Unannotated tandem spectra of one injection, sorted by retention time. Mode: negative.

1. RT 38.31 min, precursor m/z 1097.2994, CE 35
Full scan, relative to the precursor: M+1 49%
BIG PEAKS (>20%): m/z 519.2577,978.0800

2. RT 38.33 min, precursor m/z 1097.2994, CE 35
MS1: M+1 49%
BIG PEAKS (>20%): m/z 401.2886,722.3395,813.9760,867.7026,885.5654,992.3643,999.5900,1062.4388,1067.7993,1080.3455

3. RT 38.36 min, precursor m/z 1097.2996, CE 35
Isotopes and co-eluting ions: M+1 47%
BIG PEAKS (>20%): m/z 355.3190,942.5916,999.4547,1068.8030
MID-SIZE PEAKS (5-20%): m/z 1054.7285,1079.4794,1080.7881

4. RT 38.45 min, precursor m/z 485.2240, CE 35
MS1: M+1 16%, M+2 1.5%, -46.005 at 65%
BIG PEAKS (>20%): m/z 439.3245

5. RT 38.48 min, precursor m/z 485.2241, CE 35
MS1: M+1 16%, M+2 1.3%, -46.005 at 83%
BIG PEAKS (>20%): m/z 439.3013

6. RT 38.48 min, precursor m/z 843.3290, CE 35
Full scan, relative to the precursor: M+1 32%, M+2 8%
BIG PEAKS (>20%): m/z 325.0572,517.2186
MID-SIZE PEAKS (5-20%): m/z 783.2534
SMALL PEAKS (<5%): m/z 516.2940,519.0059,680.2583,681.1230,753.4871,799.1987,824.3957

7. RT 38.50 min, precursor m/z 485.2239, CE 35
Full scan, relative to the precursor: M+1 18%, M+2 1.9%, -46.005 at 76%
BIG PEAKS (>20%): m/z 439.2623

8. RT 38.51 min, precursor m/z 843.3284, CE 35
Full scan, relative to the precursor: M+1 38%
BIG PEAKS (>20%): m/z 325.1770
MID-SIZE PEAKS (5-20%): m/z 516.1897,517.3303,681.3226
SMALL PEAKS (<5%): m/z 667.2559,680.1755,825.1801

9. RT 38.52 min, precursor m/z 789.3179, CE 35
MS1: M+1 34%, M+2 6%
BIG PEAKS (>20%): m/z 462.6626,463.3490,609.2939,625.2498,627.3463,727.4818,771.2318
MID-SIZE PEAKS (5-20%): m/z 565.2526,702.5743,717.3854

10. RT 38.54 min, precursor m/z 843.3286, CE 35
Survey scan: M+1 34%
BIG PEAKS (>20%): m/z 325.1660
MID-SIZE PEAKS (5-20%): m/z 516.2470,517.2986
SMALL PEAKS (<5%): m/z 373.3715,549.3270,667.4764,680.3466,681.3830,710.3051,825.4205

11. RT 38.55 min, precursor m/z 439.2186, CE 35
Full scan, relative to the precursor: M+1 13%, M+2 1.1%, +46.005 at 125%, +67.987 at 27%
BIG PEAKS (>20%): m/z 307.1956
MID-SIZE PEAKS (5-20%): m/z 160.9824

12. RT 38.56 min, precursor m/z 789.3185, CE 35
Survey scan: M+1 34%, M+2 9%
BIG PEAKS (>20%): m/z 463.3116,609.3542,625.2890,627.1976,745.3155,771.1797
MID-SIZE PEAKS (5-20%): m/z 275.0185,325.0823,732.5194,743.7645

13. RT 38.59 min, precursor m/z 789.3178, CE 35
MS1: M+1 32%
BIG PEAKS (>20%): m/z 325.1613,463.3574,564.2739,609.4895,613.5419,625.2520,627.3280,771.2783
MID-SIZE PEAKS (5-20%): m/z 451.2243,745.3160

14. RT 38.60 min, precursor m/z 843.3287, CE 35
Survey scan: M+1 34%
BIG PEAKS (>20%): m/z 325.0190,550.3073,584.2816,668.1629,682.3776,800.3117,813.3963,822.3973
MID-SIZE PEAKS (5-20%): m/z 518.1066,826.4227

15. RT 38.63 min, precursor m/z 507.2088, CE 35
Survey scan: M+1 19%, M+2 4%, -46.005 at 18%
BIG PEAKS (>20%): m/z 461.2794
MID-SIZE PEAKS (5-20%): m/z 174.9738,389.3122,447.2030,489.1758
SMALL PEAKS (<5%): m/z 156.9342,331.2933,471.3332

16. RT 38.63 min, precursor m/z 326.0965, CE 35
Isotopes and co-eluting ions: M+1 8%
BIG PEAKS (>20%): m/z 101.0151,119.0394,120.0558,160.8723,161.9733
MID-SIZE PEAKS (5-20%): m/z 112.9980,114.0327,158.9464,163.0173,164.0406

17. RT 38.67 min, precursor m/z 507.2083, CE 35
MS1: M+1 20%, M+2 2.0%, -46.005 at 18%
BIG PEAKS (>20%): m/z 447.1698,461.2676,489.2821
MID-SIZE PEAKS (5-20%): m/z 156.8997,161.1662,175.0659,389.3159,427.3454,445.3234,471.2082

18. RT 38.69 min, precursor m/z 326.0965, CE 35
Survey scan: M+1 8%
BIG PEAKS (>20%): m/z 118.9853,120.0982,160.9719,162.0903
MID-SIZE PEAKS (5-20%): m/z 100.9496,112.9615,114.0034,159.0468,163.0773,164.0336

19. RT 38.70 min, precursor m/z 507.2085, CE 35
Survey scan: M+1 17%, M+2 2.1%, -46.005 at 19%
BIG PEAKS (>20%): m/z 461.2372
MID-SIZE PEAKS (5-20%): m/z 447.2296,489.2979
SMALL PEAKS (<5%): m/z 156.9801,174.9832,389.1114

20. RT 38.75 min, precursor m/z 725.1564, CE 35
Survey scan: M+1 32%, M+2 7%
BIG PEAKS (>20%): m/z 519.1446,520.1512,681.1407,682.1420
MID-SIZE PEAKS (5-20%): m/z 561.0866,562.1602
SMALL PEAKS (<5%): m/z 591.9930,603.0867,603.9833,663.9603

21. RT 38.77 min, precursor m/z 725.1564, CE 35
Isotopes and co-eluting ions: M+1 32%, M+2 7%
BIG PEAKS (>20%): m/z 519.2206,520.1642,521.1270,683.0406
MID-SIZE PEAKS (5-20%): m/z 563.2516
SMALL PEAKS (<5%): m/z 561.2056,587.3005,604.4019,605.1777,681.1799

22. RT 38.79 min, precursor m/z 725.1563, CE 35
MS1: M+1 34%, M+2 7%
BIG PEAKS (>20%): m/z 519.2122,520.2399,682.2027
MID-SIZE PEAKS (5-20%): m/z 561.1885,562.2400,586.1663,681.1669
SMALL PEAKS (<5%): m/z 477.2130,603.3998,604.2485

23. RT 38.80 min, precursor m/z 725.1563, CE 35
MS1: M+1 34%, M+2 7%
BIG PEAKS (>20%): m/z 519.1138,520.2168,521.2465,683.1890
MID-SIZE PEAKS (5-20%): m/z 563.1801,605.0542,682.5544
SMALL PEAKS (<5%): m/z 561.2581,587.1504,681.2559

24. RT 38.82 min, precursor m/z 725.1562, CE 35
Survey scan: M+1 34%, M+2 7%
BIG PEAKS (>20%): m/z 519.2244,520.1871,521.1238,683.1114
MID-SIZE PEAKS (5-20%): m/z 563.2286,587.1694,605.0055
SMALL PEAKS (<5%): m/z 561.0554,562.1410,681.3813

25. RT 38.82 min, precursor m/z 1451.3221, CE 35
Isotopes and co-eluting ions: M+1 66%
BIG PEAKS (>20%): m/z 1319.4628

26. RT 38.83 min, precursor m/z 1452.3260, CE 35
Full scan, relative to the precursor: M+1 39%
BIG PEAKS (>20%): m/z 519.1649,724.8826
MID-SIZE PEAKS (5-20%): m/z 681.2366,811.1010,1182.6912,1289.1815,1363.2874,1415.7839
SMALL PEAKS (<5%): m/z 459.0732

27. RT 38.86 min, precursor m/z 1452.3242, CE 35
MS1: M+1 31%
BIG PEAKS (>20%): m/z 518.6956,519.3354,724.7787,725.5660
MID-SIZE PEAKS (5-20%): m/z 477.1887,681.4517

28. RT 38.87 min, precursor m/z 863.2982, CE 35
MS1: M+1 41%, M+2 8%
BIG PEAKS (>20%): m/z 272.1158,325.1761,536.2026,643.2153,667.5647,675.6760,686.7546,687.6133,818.7631,845.4708

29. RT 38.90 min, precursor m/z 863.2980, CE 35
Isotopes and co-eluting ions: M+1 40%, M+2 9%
BIG PEAKS (>20%): m/z 325.3773,383.3963,384.2108,653.4569,687.4048,727.4440,791.5557,815.2118,819.3036,845.1511

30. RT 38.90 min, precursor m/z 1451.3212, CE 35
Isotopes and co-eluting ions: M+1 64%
BIG PEAKS (>20%): m/z 519.2446,681.2068,725.0391,813.3746,819.5388,1281.1169,1361.0115

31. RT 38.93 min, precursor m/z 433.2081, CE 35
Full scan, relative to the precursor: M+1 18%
BIG PEAKS (>20%): m/z 271.1626,333.4037,415.2641
MID-SIZE PEAKS (5-20%): m/z 227.2493,375.1066
SMALL PEAKS (<5%): m/z 179.1978,295.3483,313.2118,343.4142,387.2223

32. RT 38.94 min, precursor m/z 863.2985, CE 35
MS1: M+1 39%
BIG PEAKS (>20%): m/z 325.2975,673.3627,682.5746,687.3089,725.0019,737.1741,818.8782,840.8425,844.4778,845.1096

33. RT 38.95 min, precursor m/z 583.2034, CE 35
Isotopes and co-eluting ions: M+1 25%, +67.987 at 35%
BIG PEAKS (>20%): m/z 380.0911
MID-SIZE PEAKS (5-20%): m/z 194.9865,340.1326,375.2299,376.0311,400.8111,538.0340,553.5641,565.3296,566.1894

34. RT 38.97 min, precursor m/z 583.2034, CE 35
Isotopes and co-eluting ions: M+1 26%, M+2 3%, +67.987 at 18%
BIG PEAKS (>20%): m/z 375.0574,536.7672
MID-SIZE PEAKS (5-20%): m/z 195.0626,327.2201
SMALL PEAKS (<5%): m/z 179.1492

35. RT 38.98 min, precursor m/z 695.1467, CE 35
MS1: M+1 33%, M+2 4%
BIG PEAKS (>20%): m/z 510.5033,518.2404,519.2186,533.2558,634.3769,650.5024,651.3637,663.2791,676.3741,677.4017

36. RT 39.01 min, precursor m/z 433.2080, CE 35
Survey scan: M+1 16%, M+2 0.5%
BIG PEAKS (>20%): m/z 271.0985,386.9655
MID-SIZE PEAKS (5-20%): m/z 160.9464,179.0304,180.0748,253.1316,314.0550,387.8892,415.2305
SMALL PEAKS (<5%): m/z 151.9453

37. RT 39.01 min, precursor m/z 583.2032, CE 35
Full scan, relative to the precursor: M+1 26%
BIG PEAKS (>20%): m/z 375.0856,536.8553
MID-SIZE PEAKS (5-20%): m/z 195.1295,327.1833,536.2365
SMALL PEAKS (<5%): m/z 179.0782,465.4002,523.1491,539.1514,565.2759

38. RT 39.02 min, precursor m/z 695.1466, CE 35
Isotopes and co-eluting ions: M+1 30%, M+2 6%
BIG PEAKS (>20%): m/z 518.4796,533.2881,651.2741,677.2273
MID-SIZE PEAKS (5-20%): m/z 519.1468,532.6788,577.3688,645.2551,650.2923,663.3156

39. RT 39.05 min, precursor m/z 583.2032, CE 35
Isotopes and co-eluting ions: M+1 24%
BIG PEAKS (>20%): m/z 375.0204,536.8839
MID-SIZE PEAKS (5-20%): m/z 195.1122,327.2671,536.1219
SMALL PEAKS (<5%): m/z 539.2111,547.4020,553.1735,565.4486

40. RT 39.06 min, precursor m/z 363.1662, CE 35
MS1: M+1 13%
BIG PEAKS (>20%): m/z 183.1515,201.1010,345.2857
MID-SIZE PEAKS (5-20%): m/z 317.2286
SMALL PEAKS (<5%): m/z 112.9671,118.9199,155.1271,199.2119,243.2295,281.1989

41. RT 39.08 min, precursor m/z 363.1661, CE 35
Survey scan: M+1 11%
BIG PEAKS (>20%): m/z 183.0503,201.1327,345.1674
MID-SIZE PEAKS (5-20%): m/z 113.0168,281.1573,317.2851
SMALL PEAKS (<5%): m/z 118.9752,160.9989,199.1089,243.1649

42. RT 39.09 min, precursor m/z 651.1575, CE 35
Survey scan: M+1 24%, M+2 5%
BIG PEAKS (>20%): m/z 447.0956,489.0999
MID-SIZE PEAKS (5-20%): m/z 285.0229,531.1790
SMALL PEAKS (<5%): m/z 327.1666,591.2140

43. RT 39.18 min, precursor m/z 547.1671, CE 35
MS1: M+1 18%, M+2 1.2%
BIG PEAKS (>20%): m/z 429.1735,447.2606,489.2548,503.1563,529.2328

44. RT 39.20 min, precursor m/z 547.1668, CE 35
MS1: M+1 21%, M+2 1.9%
BIG PEAKS (>20%): m/z 429.1719,447.1401,503.1779,529.3088
MID-SIZE PEAKS (5-20%): m/z 489.2951
SMALL PEAKS (<5%): m/z 528.6871

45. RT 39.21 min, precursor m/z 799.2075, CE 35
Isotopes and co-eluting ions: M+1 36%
BIG PEAKS (>20%): m/z 299.1415,300.1354,623.2213,624.2104,625.1552
MID-SIZE PEAKS (5-20%): m/z 240.0010,284.1088,301.0600,313.2381,341.0371

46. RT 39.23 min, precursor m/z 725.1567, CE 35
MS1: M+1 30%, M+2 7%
BIG PEAKS (>20%): m/z 519.1512
MID-SIZE PEAKS (5-20%): m/z 561.0980,681.2971
SMALL PEAKS (<5%): m/z 477.2637,602.9883,680.6389

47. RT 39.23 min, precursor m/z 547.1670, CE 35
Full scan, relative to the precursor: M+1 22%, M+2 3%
BIG PEAKS (>20%): m/z 429.1328,447.1788,503.1329,529.1861
MID-SIZE PEAKS (5-20%): m/z 489.1714
SMALL PEAKS (<5%): m/z 315.1348

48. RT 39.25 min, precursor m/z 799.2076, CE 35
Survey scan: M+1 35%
BIG PEAKS (>20%): m/z 299.0922,300.1235,301.1586,623.1872,624.1995,625.2100
MID-SIZE PEAKS (5-20%): m/z 240.1205,284.0699,298.3667,313.1205

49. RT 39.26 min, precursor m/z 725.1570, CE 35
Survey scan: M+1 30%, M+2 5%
BIG PEAKS (>20%): m/z 519.1665,681.1797
MID-SIZE PEAKS (5-20%): m/z 561.1395
SMALL PEAKS (<5%): m/z 477.0961,603.0428

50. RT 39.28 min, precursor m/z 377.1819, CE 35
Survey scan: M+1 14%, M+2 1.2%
BIG PEAKS (>20%): m/z 179.0600,215.0981,331.2716,347.1331,359.2616
MID-SIZE PEAKS (5-20%): m/z 173.0931,257.0758,315.3228,317.2464,358.2529

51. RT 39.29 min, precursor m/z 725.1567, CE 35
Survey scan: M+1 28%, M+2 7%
BIG PEAKS (>20%): m/z 519.1412,681.2053
MID-SIZE PEAKS (5-20%): m/z 561.1611,680.5195
SMALL PEAKS (<5%): m/z 477.0765

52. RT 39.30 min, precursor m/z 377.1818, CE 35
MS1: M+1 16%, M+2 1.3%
BIG PEAKS (>20%): m/z 215.0388,331.3289,359.2907
MID-SIZE PEAKS (5-20%): m/z 173.1949,328.9648,333.1091,334.1732,343.2946,349.0759,362.3186

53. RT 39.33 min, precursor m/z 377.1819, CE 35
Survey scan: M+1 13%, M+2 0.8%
BIG PEAKS (>20%): m/z 215.1326,315.2399,331.0969,359.3673
MID-SIZE PEAKS (5-20%): m/z 161.0077,165.1925,213.9625,285.1763,289.3621,329.3840

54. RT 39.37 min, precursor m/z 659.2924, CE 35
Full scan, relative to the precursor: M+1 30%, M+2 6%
BIG PEAKS (>20%): m/z 417.4054,497.2443,585.2777,597.1993,615.2719,641.3400
MID-SIZE PEAKS (5-20%): m/z 429.3812,447.2546,483.5139,623.4047

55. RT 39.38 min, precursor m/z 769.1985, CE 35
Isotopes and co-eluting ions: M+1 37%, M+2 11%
BIG PEAKS (>20%): m/z 299.1112,623.2089
MID-SIZE PEAKS (5-20%): m/z 239.0614,240.1728,255.1301,283.1269,284.0374,298.1926,313.0971,341.1395

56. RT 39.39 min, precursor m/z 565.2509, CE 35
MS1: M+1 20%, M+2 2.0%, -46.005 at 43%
BIG PEAKS (>20%): m/z 389.2851,519.2660
MID-SIZE PEAKS (5-20%): m/z 388.1707,403.1524,415.3227,505.3942,521.3826,546.3091,547.3129
SMALL PEAKS (<5%): m/z 323.1481

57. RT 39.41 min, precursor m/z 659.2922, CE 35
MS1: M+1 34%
BIG PEAKS (>20%): m/z 343.0609,417.3525,461.1685,479.2039,493.5902,497.2354,572.4802,613.1392,615.4064,641.0686

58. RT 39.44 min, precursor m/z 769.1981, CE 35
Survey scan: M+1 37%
BIG PEAKS (>20%): m/z 299.0926,623.2711
MID-SIZE PEAKS (5-20%): m/z 239.1140,240.1649,254.9805,283.0854,284.1714,298.0818,313.0831,469.2141

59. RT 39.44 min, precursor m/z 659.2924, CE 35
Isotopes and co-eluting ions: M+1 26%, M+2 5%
BIG PEAKS (>20%): m/z 417.1183,483.3931,497.2234,512.2819,615.5786,641.3792
MID-SIZE PEAKS (5-20%): m/z 447.1627,479.3638,572.5793,616.3074

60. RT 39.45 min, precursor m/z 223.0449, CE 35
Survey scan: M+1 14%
BIG PEAKS (>20%): m/z 122.9064

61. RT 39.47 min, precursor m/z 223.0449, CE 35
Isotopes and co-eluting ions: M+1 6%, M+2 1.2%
BIG PEAKS (>20%): m/z 122.9843

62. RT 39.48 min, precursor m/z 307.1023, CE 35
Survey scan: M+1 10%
BIG PEAKS (>20%): m/z 98.9692
MID-SIZE PEAKS (5-20%): m/z 96.9575,263.0482
SMALL PEAKS (<5%): m/z 288.0047

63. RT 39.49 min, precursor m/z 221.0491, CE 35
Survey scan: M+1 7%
BIG PEAKS (>20%): m/z 120.9325

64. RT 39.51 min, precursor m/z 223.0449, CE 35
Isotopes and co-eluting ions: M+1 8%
BIG PEAKS (>20%): m/z 122.9118

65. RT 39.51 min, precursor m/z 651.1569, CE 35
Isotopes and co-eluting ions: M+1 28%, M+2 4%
BIG PEAKS (>20%): m/z 285.1041,447.1524,489.1519
MID-SIZE PEAKS (5-20%): m/z 327.0717,591.1860
SMALL PEAKS (<5%): m/z 429.2134,488.0830,606.2985

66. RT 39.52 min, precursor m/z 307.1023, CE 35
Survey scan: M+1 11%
BIG PEAKS (>20%): m/z 96.9774,178.2164,207.0826,263.1860,288.2443,289.0760
MID-SIZE PEAKS (5-20%): m/z 177.0351,218.9293,260.9856,264.2162

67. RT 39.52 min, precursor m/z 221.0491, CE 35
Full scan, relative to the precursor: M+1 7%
BIG PEAKS (>20%): m/z 120.8923

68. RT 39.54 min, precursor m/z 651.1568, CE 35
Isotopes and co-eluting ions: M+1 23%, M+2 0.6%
BIG PEAKS (>20%): m/z 285.0509,447.1057,489.1400
MID-SIZE PEAKS (5-20%): m/z 327.1221,488.3511
SMALL PEAKS (<5%): m/z 429.1953,591.2442

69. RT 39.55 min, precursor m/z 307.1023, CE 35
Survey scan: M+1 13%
BIG PEAKS (>20%): m/z 98.8605
SMALL PEAKS (<5%): m/z 97.0119,263.1152

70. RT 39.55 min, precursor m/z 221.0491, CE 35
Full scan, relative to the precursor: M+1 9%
BIG PEAKS (>20%): m/z 120.9179

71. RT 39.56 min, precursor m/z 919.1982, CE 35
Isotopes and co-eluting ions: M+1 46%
BIG PEAKS (>20%): m/z 773.0444,875.2209
MID-SIZE PEAKS (5-20%): m/z 429.1429,449.2354,465.3314,507.6039,743.1840,857.2652,901.6456

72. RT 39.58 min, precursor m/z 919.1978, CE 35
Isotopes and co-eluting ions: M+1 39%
BIG PEAKS (>20%): m/z 455.3998,509.5231,542.1666,551.6507,695.2562,755.3537,773.2918,831.7946,859.4180,883.6700

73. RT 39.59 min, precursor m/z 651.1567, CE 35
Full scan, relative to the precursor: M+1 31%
BIG PEAKS (>20%): m/z 285.0742,447.1996,448.2073,489.0832,490.1852
MID-SIZE PEAKS (5-20%): m/z 286.1742,327.0619
SMALL PEAKS (<5%): m/z 328.1677,591.1721,592.1568

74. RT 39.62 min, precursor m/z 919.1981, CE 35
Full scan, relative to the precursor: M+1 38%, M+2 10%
BIG PEAKS (>20%): m/z 354.8793,561.8356,620.8546,737.5158,743.4800,747.3830,773.3912,787.6442,798.4548,901.4384

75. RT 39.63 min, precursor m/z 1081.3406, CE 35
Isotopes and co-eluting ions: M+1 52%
BIG PEAKS (>20%): m/z 539.4115,841.3899,931.6044,1015.5750

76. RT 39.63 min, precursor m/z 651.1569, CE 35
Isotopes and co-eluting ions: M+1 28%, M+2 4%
BIG PEAKS (>20%): m/z 285.0946,447.1702,448.1920,489.1406,490.1336
MID-SIZE PEAKS (5-20%): m/z 286.1447,327.0732,488.4265
SMALL PEAKS (<5%): m/z 328.1884,591.0961

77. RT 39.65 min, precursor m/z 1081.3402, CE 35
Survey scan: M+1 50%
BIG PEAKS (>20%): m/z 323.1202,649.1507

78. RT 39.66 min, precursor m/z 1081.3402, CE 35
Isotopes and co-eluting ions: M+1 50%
BIG PEAKS (>20%): m/z 485.3357,651.4470,844.4089,905.6691,1064.0625,1065.8750
MID-SIZE PEAKS (5-20%): m/z 583.1094,1038.3698

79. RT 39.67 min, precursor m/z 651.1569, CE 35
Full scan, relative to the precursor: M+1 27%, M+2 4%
BIG PEAKS (>20%): m/z 285.1467,447.1098,448.2501,489.0805,490.1476
MID-SIZE PEAKS (5-20%): m/z 286.2026,327.1780
SMALL PEAKS (<5%): m/z 315.1532,328.1973,591.0951

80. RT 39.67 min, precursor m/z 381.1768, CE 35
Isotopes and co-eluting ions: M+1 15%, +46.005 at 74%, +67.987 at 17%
BIG PEAKS (>20%): m/z 249.0908
MID-SIZE PEAKS (5-20%): m/z 161.1153

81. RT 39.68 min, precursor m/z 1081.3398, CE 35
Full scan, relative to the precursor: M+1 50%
BIG PEAKS (>20%): m/z 551.4542,605.2899,932.5591,980.5809,1061.8052

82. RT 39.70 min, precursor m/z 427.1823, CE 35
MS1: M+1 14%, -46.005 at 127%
BIG PEAKS (>20%): m/z 180.0818,243.2883,245.2739,311.2882,338.9630,347.2286,381.4197,383.1189,397.3195,409.3390

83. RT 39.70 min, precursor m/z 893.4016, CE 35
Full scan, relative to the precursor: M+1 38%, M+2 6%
BIG PEAKS (>20%): m/z 631.9536,670.9576,768.0472,821.1393,833.2191,849.3412,870.5646,875.4493
MID-SIZE PEAKS (5-20%): m/z 551.2618,867.3502

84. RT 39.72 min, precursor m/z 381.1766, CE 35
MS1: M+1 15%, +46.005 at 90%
BIG PEAKS (>20%): m/z 249.1106
MID-SIZE PEAKS (5-20%): m/z 160.9973
SMALL PEAKS (<5%): m/z 233.0488

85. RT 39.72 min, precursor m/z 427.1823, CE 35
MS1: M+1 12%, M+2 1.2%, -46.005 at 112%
BIG PEAKS (>20%): m/z 240.9542,265.3011,339.1170,353.2322,381.3072,409.1822
MID-SIZE PEAKS (5-20%): m/z 361.2085,365.0800,383.2778,412.3078

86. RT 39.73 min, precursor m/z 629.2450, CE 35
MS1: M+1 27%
BIG PEAKS (>20%): m/z 273.2094,291.2534,337.1783,443.1844
MID-SIZE PEAKS (5-20%): m/z 193.0124,235.2226,611.2893
SMALL PEAKS (<5%): m/z 217.0197,219.0785,277.1609

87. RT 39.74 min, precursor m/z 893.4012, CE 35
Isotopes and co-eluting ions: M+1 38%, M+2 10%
BIG PEAKS (>20%): m/z 345.9836,717.0888,755.4943,757.1785,769.1678,782.8426,849.3917,875.4192
MID-SIZE PEAKS (5-20%): m/z 460.9470,769.9883

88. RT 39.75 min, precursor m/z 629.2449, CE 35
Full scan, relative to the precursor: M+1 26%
BIG PEAKS (>20%): m/z 273.2392,291.1791,337.2064,443.2064
MID-SIZE PEAKS (5-20%): m/z 193.0360,235.1432,277.0936,355.0518,496.2994,611.3287

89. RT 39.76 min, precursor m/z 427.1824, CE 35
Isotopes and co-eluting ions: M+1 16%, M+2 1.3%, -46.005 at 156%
BIG PEAKS (>20%): m/z 339.1794,342.1898,364.8419,381.3144,397.2800,410.4565
MID-SIZE PEAKS (5-20%): m/z 241.1054,246.9145,355.0848,409.1339

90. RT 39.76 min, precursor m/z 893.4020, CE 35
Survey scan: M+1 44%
BIG PEAKS (>20%): m/z 306.0430,507.4493,620.4202,658.4561,739.2231,777.4243,804.9761,833.3987,849.3588,875.1836

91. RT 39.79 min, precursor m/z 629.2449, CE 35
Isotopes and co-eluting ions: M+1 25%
BIG PEAKS (>20%): m/z 273.2585,291.1691,337.0795,443.1356
MID-SIZE PEAKS (5-20%): m/z 193.0349,235.1019,276.9720,355.0874,496.3973,611.3443

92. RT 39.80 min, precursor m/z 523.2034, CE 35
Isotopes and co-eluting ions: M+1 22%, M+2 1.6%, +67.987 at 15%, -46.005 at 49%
BIG PEAKS (>20%): m/z 477.1745
MID-SIZE PEAKS (5-20%): m/z 399.0919,400.1833,403.3031,463.4241,481.3487,505.2720
SMALL PEAKS (<5%): m/z 199.1394,259.2140,421.2360

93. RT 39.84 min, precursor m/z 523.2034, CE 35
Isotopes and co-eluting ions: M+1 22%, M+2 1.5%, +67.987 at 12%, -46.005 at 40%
BIG PEAKS (>20%): m/z 477.2206,505.3043
MID-SIZE PEAKS (5-20%): m/z 199.0714,399.3092,400.2592,403.3680,463.3415,481.3881,504.6159
SMALL PEAKS (<5%): m/z 421.2344

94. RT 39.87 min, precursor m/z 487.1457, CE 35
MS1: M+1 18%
BIG PEAKS (>20%): m/z 269.1472,383.1333,427.1697,469.2690
MID-SIZE PEAKS (5-20%): m/z 160.9925,175.0586,369.2978,401.2335,445.3074
SMALL PEAKS (<5%): m/z 451.2097

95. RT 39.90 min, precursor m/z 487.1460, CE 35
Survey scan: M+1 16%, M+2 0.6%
BIG PEAKS (>20%): m/z 269.1018,383.1993,427.2257,469.2134
MID-SIZE PEAKS (5-20%): m/z 175.0258,401.2615,425.1562,445.1925,468.2077
SMALL PEAKS (<5%): m/z 157.0880

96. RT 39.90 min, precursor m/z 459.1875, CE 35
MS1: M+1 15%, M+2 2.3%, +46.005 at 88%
BIG PEAKS (>20%): m/z 327.1535
SMALL PEAKS (<5%): m/z 165.1249

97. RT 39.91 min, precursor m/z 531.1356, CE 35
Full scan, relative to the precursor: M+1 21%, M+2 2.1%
BIG PEAKS (>20%): m/z 488.1079
SMALL PEAKS (<5%): m/z 486.4332,514.2083

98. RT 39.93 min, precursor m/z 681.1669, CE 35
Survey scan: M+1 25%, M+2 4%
BIG PEAKS (>20%): m/z 477.1370,519.1442
MID-SIZE PEAKS (5-20%): m/z 315.1865,357.1962,505.3444
SMALL PEAKS (<5%): m/z 621.1815,635.9910

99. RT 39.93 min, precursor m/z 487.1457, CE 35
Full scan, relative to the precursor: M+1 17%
BIG PEAKS (>20%): m/z 269.1741,383.2572,427.0771,469.2183
MID-SIZE PEAKS (5-20%): m/z 175.0853,381.2296,401.2603,440.4106,445.3206,468.4305

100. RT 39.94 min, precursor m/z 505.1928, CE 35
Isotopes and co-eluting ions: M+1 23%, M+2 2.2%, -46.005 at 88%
BIG PEAKS (>20%): m/z 193.0247,325.2336,337.1808,387.3387,445.3546,459.1812,487.3174
MID-SIZE PEAKS (5-20%): m/z 175.0937,329.0768,469.2174

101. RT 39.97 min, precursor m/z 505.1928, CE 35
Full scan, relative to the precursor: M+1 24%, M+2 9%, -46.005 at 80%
BIG PEAKS (>20%): m/z 174.9394,193.0616,235.1342,325.3264,337.1528,343.1802,445.1972,458.5599,459.2293,487.3071

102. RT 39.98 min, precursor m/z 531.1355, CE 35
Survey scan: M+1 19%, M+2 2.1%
BIG PEAKS (>20%): m/z 488.3212
MID-SIZE PEAKS (5-20%): m/z 487.3749
SMALL PEAKS (<5%): m/z 369.1014,486.5527,514.2491

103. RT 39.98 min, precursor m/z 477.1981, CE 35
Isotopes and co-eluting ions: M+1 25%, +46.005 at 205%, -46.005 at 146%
BIG PEAKS (>20%): m/z 314.0556,315.1771,345.2551,357.1603
MID-SIZE PEAKS (5-20%): m/z 183.0790,232.9886,285.1075,293.0315,299.1535,313.3796

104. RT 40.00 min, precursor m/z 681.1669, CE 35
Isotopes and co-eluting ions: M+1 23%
BIG PEAKS (>20%): m/z 477.1319,519.1081
MID-SIZE PEAKS (5-20%): m/z 315.0964,357.2336,505.3992,621.2291
SMALL PEAKS (<5%): m/z 459.1700

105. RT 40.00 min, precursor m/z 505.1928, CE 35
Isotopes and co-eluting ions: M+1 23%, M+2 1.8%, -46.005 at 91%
BIG PEAKS (>20%): m/z 156.9430,175.0203,193.0059,337.1411,343.1010,445.1484,459.0933,487.3136
MID-SIZE PEAKS (5-20%): m/z 235.1461,325.1649

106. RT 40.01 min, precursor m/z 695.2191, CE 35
BIG PEAKS (>20%): m/z 309.2567,324.0773,327.1152,339.1366
MID-SIZE PEAKS (5-20%): m/z 297.1971,312.2299,650.6910,651.3201
SMALL PEAKS (<5%): m/z 279.1437,337.2303

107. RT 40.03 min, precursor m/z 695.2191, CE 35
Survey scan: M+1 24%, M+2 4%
BIG PEAKS (>20%): m/z 309.1364,324.1596,327.1561,339.1697
MID-SIZE PEAKS (5-20%): m/z 297.2081,312.1391,651.2774
SMALL PEAKS (<5%): m/z 279.1758,294.2261,337.1484

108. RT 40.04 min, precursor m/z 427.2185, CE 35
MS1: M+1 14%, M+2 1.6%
BIG PEAKS (>20%): m/z 237.1997,339.2184,381.2256,383.3062
MID-SIZE PEAKS (5-20%): m/z 149.0423,243.1865,265.2664,365.3972,367.2650,409.2385

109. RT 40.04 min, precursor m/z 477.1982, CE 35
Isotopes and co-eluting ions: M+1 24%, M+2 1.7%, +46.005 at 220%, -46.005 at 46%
BIG PEAKS (>20%): m/z 183.0793,293.1819,314.0510,315.0758,345.2825
MID-SIZE PEAKS (5-20%): m/z 160.9891,233.0548,344.3238,357.1775
SMALL PEAKS (<5%): m/z 285.1350

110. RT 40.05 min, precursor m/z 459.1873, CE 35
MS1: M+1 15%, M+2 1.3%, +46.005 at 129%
BIG PEAKS (>20%): m/z 327.2274
SMALL PEAKS (<5%): m/z 165.1260

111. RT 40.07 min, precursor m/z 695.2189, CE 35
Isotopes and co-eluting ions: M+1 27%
BIG PEAKS (>20%): m/z 309.1570,324.2783,327.1662,339.1311
MID-SIZE PEAKS (5-20%): m/z 312.2195,651.3097
SMALL PEAKS (<5%): m/z 279.2334,294.1296,297.2053,337.1888

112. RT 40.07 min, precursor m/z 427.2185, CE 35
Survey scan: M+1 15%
BIG PEAKS (>20%): m/z 149.0185,237.1888,242.9787,325.2018,339.2997,381.2000,383.3320
MID-SIZE PEAKS (5-20%): m/z 193.0796,321.2147,365.2800

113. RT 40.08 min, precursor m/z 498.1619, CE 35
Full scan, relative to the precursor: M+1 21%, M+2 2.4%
BIG PEAKS (>20%): m/z 174.9549,306.2072,322.2567,438.2659,462.3258,480.0470
MID-SIZE PEAKS (5-20%): m/z 156.9880,173.1308,436.0643,461.3396

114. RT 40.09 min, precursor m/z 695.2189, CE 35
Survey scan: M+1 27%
BIG PEAKS (>20%): m/z 309.1416,324.1354,327.1609,339.2278
MID-SIZE PEAKS (5-20%): m/z 297.1897,310.1535,312.2128,325.2476,328.2428,340.1833

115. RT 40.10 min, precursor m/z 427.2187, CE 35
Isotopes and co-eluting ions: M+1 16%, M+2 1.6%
BIG PEAKS (>20%): m/z 149.0531,237.1969,243.1514,325.2108,381.2812,383.2720
MID-SIZE PEAKS (5-20%): m/z 193.2313,339.2352,364.7112,365.4054

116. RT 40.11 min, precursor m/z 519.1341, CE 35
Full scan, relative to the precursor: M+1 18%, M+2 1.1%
BIG PEAKS (>20%): m/z 189.0508,213.0769,249.1241,285.1254,313.9020,315.1289,356.4036,357.1332,387.3126,504.2204

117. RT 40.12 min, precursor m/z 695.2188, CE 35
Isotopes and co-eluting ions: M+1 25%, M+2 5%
BIG PEAKS (>20%): m/z 309.1998,324.1191,327.1419,339.1810
MID-SIZE PEAKS (5-20%): m/z 297.1840,310.1714,312.2121,325.1898,328.2422,340.2070

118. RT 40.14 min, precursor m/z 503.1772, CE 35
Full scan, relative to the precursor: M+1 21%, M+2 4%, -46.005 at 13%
BIG PEAKS (>20%): m/z 399.1895,417.1566,485.1407
MID-SIZE PEAKS (5-20%): m/z 157.0443,327.2315,443.0863,457.3099,459.1602
SMALL PEAKS (<5%): m/z 161.0464,174.9409

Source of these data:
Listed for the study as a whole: Petroselinum crispum, blank sample
Acquired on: LTQ-FT (Thermo Fisher Scientific)
This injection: tissue: shoot; treatment: greenhouse grown, 34S labeled; cultivar: Paramount
Data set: LC-MS analysis of parsley
